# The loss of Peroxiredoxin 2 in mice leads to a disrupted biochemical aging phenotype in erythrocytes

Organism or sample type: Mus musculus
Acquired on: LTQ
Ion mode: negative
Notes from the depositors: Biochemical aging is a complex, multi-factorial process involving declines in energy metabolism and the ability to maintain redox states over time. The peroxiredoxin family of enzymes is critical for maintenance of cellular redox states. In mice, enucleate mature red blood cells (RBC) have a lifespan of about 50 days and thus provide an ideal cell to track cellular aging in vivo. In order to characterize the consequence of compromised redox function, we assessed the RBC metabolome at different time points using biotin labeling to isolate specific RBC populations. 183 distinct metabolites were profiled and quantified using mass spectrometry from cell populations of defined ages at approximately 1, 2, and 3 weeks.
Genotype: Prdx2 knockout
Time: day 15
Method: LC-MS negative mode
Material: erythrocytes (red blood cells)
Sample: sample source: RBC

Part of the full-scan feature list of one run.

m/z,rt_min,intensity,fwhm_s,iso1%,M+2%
530.8,0.55,3.2e4,2,8,4
265.0,0.56,3.3e5,3,4,2
132.1,0.56,6.5e4,3,-,-
339.0,0.56,1.5e4,3,-,-
185.0,0.57,4.7e4,2,-,-
450.8,0.57,1.3e4,2,-,-
338.1,0.59,1.3e4,3,-,-
362.8,0.60,2.8e4,2,-,-
354.1,0.60,1.5e4,3,16,-
195.0,0.61,4.2e5,3,-,-
292.9,0.61,2.3e5,2,-,-
390.6,0.61,1.9e5,2,-,-
488.5,0.61,1.3e5,2,-,-
143.0,0.61,8.9e4,3,6,-
171.1,0.61,2.1e4,3,-,-
684.4,0.61,1.6e4,2,-,-
585.7,0.61,1.3e4,1,-,-
586.4,0.62,6.6e4,2,-,-
130.0,0.62,3.6e4,2,-,-
506.0,0.62,1.8e4,2,18,3
708.8,0.64,3.1e4,2,29,13
207.0,0.64,2.9e4,2,-,-
565.1,0.64,2.3e4,3,-,-
159.0,0.64,2.2e4,4,-,-
133.0,0.64,2.5e5,2,-,-
135.0,0.64,9.2e4,4,-,-
611.1,0.64,9.2e4,2,25,-
341.8,0.64,1.2e4,2,-,-
195.9,0.65,8.5e4,3,18,-
197.8,0.65,5.3e4,2,-,-
460.4,0.65,4.5e4,2,-,-
515.4,0.65,4.0e4,3,-,-
302.8,0.65,3.3e4,4,-,-
464.5,0.65,3.1e4,2,-,-
514.8,0.65,2.1e4,6,-,-
488.1,0.65,1.5e4,2,-,-
193.8,0.66,7.3e4,2,-,-
462.3,0.66,6.6e4,3,36,-
140.9,0.66,4.0e4,2,-,-
512.9,0.66,2.7e4,2,-,-
330.0,0.66,1.4e4,2,-,-
301.6,0.66,1.3e4,2,-,-
158.3,0.66,1.3e4,7,-,-
353.5,0.66,1.3e4,2,-,-
99.2,0.66,2.1e5,3,5,-
200.9,0.66,2.9e4,2,-,-
198.9,0.66,2.6e4,3,-,-
518.7,0.66,2.1e4,2,-,-
200.0,0.66,1.3e4,4,-,-
190.9,0.66,1.2e4,1,-,-
119.0,0.67,1.5e5,2,-,-
214.9,0.67,5.9e4,2,-,-
396.4,0.67,5.5e4,1,-,-
213.1,0.67,5.1e4,4,26,-
394.7,0.67,5.1e4,1,-,-
230.8,0.67,4.0e4,1,-,-
193.1,0.67,3.0e4,2,-,-
176.9,0.67,2.9e4,2,-,-
109.1,0.67,2.8e4,2,-,-
154.9,0.67,2.7e4,1,-,-
111.0,0.67,2.6e4,1,-,-
398.5,0.67,2.2e4,3,38,-
205.0,0.67,2.2e4,1,-,-
544.2,0.67,1.8e4,3,-,-
236.8,0.67,1.7e4,2,-,-
221.1,0.67,1.6e4,5,-,-
467.8,0.67,1.5e4,3,-,-
227.0,0.67,1.5e4,5,-,-
179.0,0.67,1.5e4,3,-,-
312.2,0.67,1.5e4,6,-,-
324.8,0.67,1.3e4,5,-,-
450.6,0.68,5.1e4,2,35,-
121.0,0.68,4.7e4,2,-,-
202.9,0.68,4.6e4,2,-,-
633.1,0.68,4.5e4,2,-,-
488.6,0.68,3.8e4,3,39,-
137.1,0.68,3.3e4,2,-,-
412.6,0.68,3.0e4,2,-,-
600.4,0.68,2.8e4,2,-,-
640.1,0.68,2.7e4,2,-,-
252.6,0.68,2.6e4,1,-,-
492.5,0.68,2.5e4,4,-,-
424.6,0.68,2.4e4,2,-,-
602.5,0.68,2.4e4,2,-,-
404.7,0.68,2.3e4,2,-,-
461.6,0.68,2.3e4,2,-,-
410.6,0.68,2.2e4,2,-,-
439.8,0.68,2.2e4,2,-,-
480.6,0.68,2.2e4,3,-,-
449.8,0.68,2.2e4,3,-,-
570.4,0.68,2.1e4,5,-,-
477.8,0.68,2.1e4,2,-,-
655.3,0.68,2.1e4,4,-,-
520.6,0.68,2.1e4,2,47,-
240.9,0.68,2.1e4,3,-,-
392.7,0.68,2.0e4,2,-,-
423.7,0.68,1.9e4,2,-,-
406.7,0.68,1.9e4,3,-,-
524.7,0.68,1.9e4,3,-,-
538.7,0.68,1.9e4,2,-,-
606.3,0.68,1.8e4,2,55,-
384.7,0.68,1.8e4,4,-,-
408.6,0.68,1.7e4,3,-,-
420.6,0.68,1.6e4,3,-,-
650.1,0.68,1.6e4,5,-,-
446.5,0.68,1.6e4,2,-,-
442.0,0.68,1.6e4,5,-,-
225.0,0.68,1.5e4,4,-,-
416.5,0.68,1.4e4,1,-,-
242.9,0.68,1.4e4,4,-,-
481.6,0.68,1.4e4,3,-,-
502.5,0.68,1.4e4,4,-,-
653.5,0.68,1.3e4,5,-,-
625.7,0.68,1.3e4,4,-,-
592.5,0.68,1.3e4,4,-,-
715.5,0.68,1.3e4,4,-,-
276.6,0.68,1.3e4,2,-,-
300.9,0.68,1.3e4,1,-,-
706.4,0.68,1.2e4,2,-,-
145.0,0.68,5.5e5,4,4,3
244.8,0.68,2.3e5,4,-,-
228.8,0.68,1.8e5,3,-,-
305.2,0.68,1.6e5,2,29,-
344.6,0.68,1.1e5,2,10,20
328.6,0.68,1.0e5,2,10,14
350.6,0.68,8.5e4,2,-,-
366.6,0.68,8.0e4,2,-,-
266.8,0.68,7.8e4,2,-,-
450.3,0.68,6.6e4,2,-,-
466.5,0.68,6.3e4,2,16,-
250.8,0.68,5.8e4,2,-,-
434.5,0.68,5.4e4,2,26,-
472.6,0.68,4.7e4,2,36,-
388.6,0.68,4.4e4,2,-,-
129.1,0.68,4.4e4,4,-,-
360.5,0.68,3.8e4,2,-,-
518.2,0.68,3.7e4,2,-,-
494.3,0.68,3.5e4,2,40,-
334.8,0.68,3.4e4,2,-,-
125.1,0.68,3.4e4,2,-,-
571.8,0.68,3.4e4,2,42,-
382.6,0.68,3.3e4,3,-,-
448.7,0.68,3.3e4,2,-,-
595.7,0.68,3.2e4,2,-,-
440.5,0.68,3.2e4,2,-,-
634.1,0.68,3.1e4,2,-,-
428.6,0.68,3.1e4,3,-,-
492.7,0.68,3.1e4,4,-,-
471.8,0.68,3.0e4,5,-,-
550.4,0.68,2.9e4,3,-,-
312.7,0.68,2.9e4,3,-,-
482.4,0.68,2.8e4,2,42,-
613.3,0.68,2.8e4,2,52,-
512.6,0.68,2.7e4,5,-,-
442.7,0.68,2.6e4,2,-,-
452.5,0.68,2.6e4,4,-,-
510.7,0.68,2.6e4,4,45,-
427.8,0.68,2.6e4,2,-,-
458.4,0.68,2.6e4,2,-,-
670.8,0.68,2.6e4,3,-,-
594.5,0.68,2.6e4,3,-,-
566.6,0.68,2.5e4,2,-,-
540.6,0.68,2.4e4,3,-,-
529.8,0.68,2.4e4,4,-,-
400.7,0.68,2.3e4,2,-,-
504.5,0.68,2.2e4,3,40,-
530.8,0.68,2.2e4,2,-,-
513.7,0.68,2.2e4,5,-,-
484.7,0.68,2.1e4,3,-,-
552.6,0.68,2.1e4,3,-,-
639.0,0.68,2.1e4,3,-,-
490.7,0.68,2.1e4,3,-,-
636.4,0.68,2.0e4,2,-,-
561.9,0.68,2.0e4,2,-,-
563.2,0.68,2.0e4,2,-,-
683.5,0.68,2.0e4,3,38,-
506.3,0.68,1.9e4,2,-,-
626.2,0.68,1.9e4,3,-,-
567.6,0.68,1.9e4,5,-,-
356.6,0.68,1.9e4,4,-,-
320.7,0.68,1.9e4,2,-,-
539.6,0.68,1.8e4,3,-,-
459.5,0.68,1.8e4,4,-,-
672.4,0.68,1.8e4,2,-,-
604.6,0.68,1.8e4,2,-,-
663.5,0.68,1.7e4,3,-,-
574.8,0.68,1.7e4,4,-,-
599.4,0.68,1.7e4,2,-,-
422.5,0.68,1.7e4,2,-,-
782.6,0.68,1.7e4,3,-,-
616.5,0.68,1.7e4,2,-,-
565.7,0.68,1.7e4,3,-,-
474.6,0.68,1.6e4,2,-,-
568.5,0.68,1.6e4,6,-,-
767.4,0.68,1.6e4,1,-,-
443.7,0.68,1.6e4,3,-,-
668.4,0.68,1.6e4,4,-,-
544.7,0.68,1.6e4,4,-,-
419.7,0.68,1.6e4,2,-,-
677.3,0.68,1.6e4,2,-,-
431.7,0.68,1.5e4,5,-,-
621.5,0.68,1.5e4,4,-,-
717.9,0.68,1.4e4,2,-,-
262.9,0.68,1.4e4,5,-,-
739.8,0.68,1.4e4,5,-,-
543.6,0.68,1.4e4,5,-,-
437.6,0.68,1.4e4,2,-,-
622.6,0.68,1.4e4,4,-,-
590.4,0.68,1.4e4,4,-,-
675.6,0.68,1.3e4,2,-,-
651.4,0.68,1.3e4,2,-,-
780.6,0.68,1.3e4,4,-,-
587.2,0.68,1.3e4,4,-,-
686.5,0.68,1.3e4,3,-,-
401.8,0.68,1.3e4,1,-,-
707.7,0.68,1.3e4,3,67,-
628.6,0.68,1.3e4,4,-,-
627.7,0.68,1.2e4,4,-,-
535.6,0.68,1.2e4,3,-,-
161.0,0.69,3.6e5,5,-,-
260.8,0.69,8.7e4,2,-,-
150.5,0.69,3.9e4,2,-,-
534.2,0.69,3.9e4,2,-,-
282.8,0.69,3.4e4,4,-,-
468.7,0.69,2.7e4,4,-,-
516.8,0.69,2.6e4,3,-,-
246.9,0.69,2.4e4,4,-,-
470.7,0.69,2.1e4,3,-,-
638.5,0.69,2.1e4,4,-,-
447.8,0.69,2.0e4,3,-,-
475.8,0.69,2.0e4,4,-,-
500.6,0.69,1.9e4,3,51,-
618.4,0.69,1.9e4,5,-,-
686.0,0.69,1.8e4,2,-,-
366.0,0.69,1.8e4,6,-,-
598.6,0.69,1.8e4,3,-,-
620.6,0.69,1.8e4,3,-,-
558.5,0.69,1.8e4,2,-,-
317.6,0.69,1.8e4,17,-,-
648.1,0.69,1.7e4,2,-,-
531.9,0.69,1.7e4,4,-,-
582.5,0.69,1.7e4,3,-,-
288.9,0.69,1.7e4,3,-,-
640.7,0.69,1.6e4,3,-,-
519.6,0.69,1.6e4,6,-,-
564.6,0.69,1.6e4,4,-,-
559.5,0.69,1.6e4,4,-,-
679.1,0.69,1.6e4,2,-,-
454.8,0.69,1.6e4,5,-,-
505.8,0.69,1.6e4,3,-,-
868.4,0.69,1.6e4,3,-,-
695.1,0.69,1.5e4,5,-,-
637.4,0.69,1.5e4,4,-,-
619.6,0.69,1.5e4,4,-,-
707.2,0.69,1.4e4,4,59,-
587.8,0.69,1.4e4,3,-,-
665.6,0.69,1.4e4,5,-,-
390.8,0.69,1.3e4,4,-,-
697.5,0.69,1.3e4,3,-,-
256.8,0.69,1.3e4,3,-,-
644.6,0.69,1.2e4,2,-,-
151.1,0.70,6.2e4,5,-,-
212.6,0.70,4.4e4,1,-,-
491.7,0.70,2.6e4,4,-,-
556.1,0.70,2.5e4,3,-,-
426.1,0.70,2.5e4,2,-,-
662.6,0.70,2.5e4,2,-,-
742.6,0.70,2.4e4,3,64,-
368.8,0.70,2.4e4,5,-,-
642.5,0.70,2.3e4,3,34,-
554.9,0.70,2.0e4,2,-,-
656.5,0.70,2.0e4,2,-,-
255.3,0.70,2.0e4,16,-,-
597.1,0.70,1.8e4,2,-,-
350.1,0.70,1.8e4,2,-,-
407.8,0.70,1.7e4,4,-,-
507.5,0.70,1.7e4,4,-,-
738.7,0.70,1.7e4,3,-,-
708.9,0.70,1.6e4,2,-,-
877.3,0.70,1.6e4,2,-,-
870.1,0.70,1.5e4,4,-,-
677.9,0.70,1.5e4,4,-,-
455.8,0.70,1.5e4,4,-,-
609.7,0.70,1.4e4,3,-,-
433.9,0.70,1.4e4,3,-,-
571.5,0.70,1.4e4,4,-,-
652.5,0.70,1.4e4,3,-,-
760.5,0.70,1.3e4,2,-,-
676.7,0.70,1.3e4,3,-,-
525.7,0.70,1.2e4,5,-,-
232.1,0.71,1.3e5,3,14,-
453.5,0.71,5.0e4,3,-,-
222.1,0.71,4.7e4,4,23,-
229.9,0.71,3.9e4,4,-,-
291.9,0.71,3.7e4,3,17,-
353.9,0.71,3.7e4,3,-,-
372.0,0.71,3.0e4,3,-,-
494.8,0.71,2.7e4,3,-,-
575.6,0.71,2.2e4,3,46,-
591.4,0.71,2.2e4,4,-,-
532.7,0.71,1.9e4,4,-,-
352.8,0.71,1.9e4,4,-,-
493.7,0.71,1.8e4,4,-,-
413.8,0.71,1.6e4,5,-,-
895.9,0.71,1.6e4,4,-,-
313.8,0.71,1.5e4,2,-,-
516.0,0.71,1.5e4,3,-,-
556.9,0.71,1.5e4,2,-,-
657.4,0.71,1.5e4,3,-,-
276.1,0.71,1.5e4,2,-,-
106.3,0.71,1.4e4,4,-,-
696.6,0.71,1.3e4,3,-,-
754.6,0.71,1.3e4,2,-,-
416.9,0.71,1.3e4,4,-,-
853.3,0.71,1.3e4,3,-,-
547.5,0.71,1.3e4,4,-,-
526.8,0.71,1.3e4,2,-,-
722.6,0.71,1.3e4,4,-,-
606.7,0.71,1.2e4,2,-,-
186.1,0.71,1.1e6,3,7,3
185.2,0.71,2.5e5,3,-,-
270.0,0.71,1.7e5,3,9,6
373.0,0.71,9.1e4,2,23,13
395.1,0.71,4.7e4,3,-,-
268.0,0.71,4.4e4,3,-,-
469.7,0.71,4.1e4,3,-,-
252.0,0.71,3.2e4,3,-,-
124.1,0.71,3.1e4,4,-,-
184.2,0.71,3.0e4,4,-,-
183.2,0.71,2.8e4,3,-,-
391.7,0.71,2.8e4,4,-,-
678.5,0.71,2.7e4,4,-,-
224.1,0.71,2.6e4,3,-,-
456.8,0.71,2.4e4,3,-,-
617.0,0.71,2.4e4,2,-,-
284.7,0.71,2.3e4,4,-,-
578.0,0.71,2.3e4,2,-,-
432.9,0.71,2.2e4,5,-,-
410.0,0.71,2.1e4,3,-,-
578.8,0.71,1.9e4,3,-,-
245.9,0.71,1.9e4,4,-,-
105.1,0.71,1.9e4,23,-,-
323.9,0.71,1.8e4,4,-,-
429.6,0.71,1.7e4,5,-,-
260.2,0.71,1.5e4,5,-,-
254.2,0.71,1.5e4,4,-,-
394.0,0.71,1.5e4,4,-,-
330.0,0.71,1.5e4,3,-,-
596.6,0.71,1.5e4,4,-,-
478.8,0.71,1.4e4,6,50,-
729.1,0.71,1.4e4,5,-,-
506.8,0.71,1.4e4,2,-,-
711.9,0.71,1.3e4,3,-,-
285.9,0.72,1.2e5,3,15,14
411.0,0.72,6.9e4,3,24,23
369.8,0.72,4.7e4,3,35,-
307.9,0.72,4.2e4,4,31,-
385.7,0.72,2.2e4,4,-,-
291.1,0.72,1.9e4,3,-,-
569.5,0.72,1.8e4,4,-,-
710.8,0.72,1.6e4,2,-,-
253.2,0.72,1.6e4,3,-,-
225.9,0.72,1.6e4,2,-,-
167.2,0.72,1.5e4,5,-,-
593.6,0.72,1.4e4,4,-,-
597.7,0.72,1.3e4,4,-,-
577.5,0.72,1.3e4,5,-,-
862.1,0.72,1.3e4,2,-,-
680.8,0.72,1.3e4,3,-,-
163.1,0.73,3.8e4,5,16,-
475.4,0.73,1.7e4,3,45,-
764.2,0.73,1.4e4,3,-,-
162.1,0.73,1.3e4,6,-,-
149.0,0.74,2.4e4,5,-,-
122.2,0.75,1.6e4,5,-,-
173.1,0.76,2.8e4,4,-,-
306.1,0.77,3.1e5,2,12,-
355.1,0.77,4.9e4,3,16,6
328.1,0.77,2.7e4,3,-,-
130.2,0.77,2.2e4,3,-,-
354.2,0.78,2.0e4,3,-,-
346.1,0.80,1.1e5,3,13,2
253.1,0.80,1.5e4,3,-,-
288.1,0.90,4.1e4,3,18,3
122.4,0.91,2.4e4,3,-,-
151.1,1.11,3.1e5,3,7,6
168.0,1.23,7.1e4,2,12,-
455.0,1.23,1.5e4,2,27,17
229.8,1.23,1.4e4,2,24,-
661.9,1.32,9.7e5,1,23,5
218.1,1.39,4.2e4,2,16,-
133.2,1.40,7.6e5,2,8,-
194.8,1.40,4.3e4,2,10,-
179.0,1.41,1.8e4,2,16,-
224.1,1.46,1.7e4,2,17,-
107.0,1.47,1.2e5,119,-,-
138.1,1.53,5.8e4,2,-,-
435.0,1.81,2.4e4,2,26,9
240.1,1.88,2.4e4,2,18,-
172.1,1.89,5.8e5,2,9,1
